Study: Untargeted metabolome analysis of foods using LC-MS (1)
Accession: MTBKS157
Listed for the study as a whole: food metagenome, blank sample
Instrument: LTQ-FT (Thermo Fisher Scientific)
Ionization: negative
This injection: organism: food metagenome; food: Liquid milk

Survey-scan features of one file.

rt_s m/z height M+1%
124 613.842 1.8e3 -
306 352.851 5.8e3 -
306 690.537 2.0e3 -
309 613.812 2.0e3 -
320 369.102 3.7e3 15
361 225.061 2.5e3 -
395 1265.965 1.8e3 -
443 225.061 2.5e3 -
488 225.061 2.2e3 -
547 225.061 2.2e3 -
556 474.987 3.2e3 -
556 389.883 3.0e3 -
556 504.891 2.6e3 -
556 361.008 2.1e3 -
556 304.907 2.1e3 -
556 519.839 2.0e3 -
556 322.939 1.8e3 -
558 613.817 6.6e3 -
558 690.543 6.2e3 -
558 552.441 4.8e3 -
558 460.369 3.0e3 -
558 502.902 2.0e3 -
560 770.792 3.7e3 -
560 771.793 3.3e3 -
562 558.904 1.1e4 -
562 703.874 6.8e3 -
562 844.845 6.1e3 77
562 842.847 5.9e3 -
562 787.859 5.6e3 -
562 424.946 5.6e3 -
564 728.870 2.0e4 -
564 731.868 1.3e4 53
564 975.800 1.3e4 -
564 861.822 1.2e4 56
564 426.916 8.5e3 -
564 618.886 8.4e3 -
564 427.916 6.7e3 -
564 958.824 5.0e3 -
564 1087.779 4.3e3 -
564 795.348 4.2e3 142
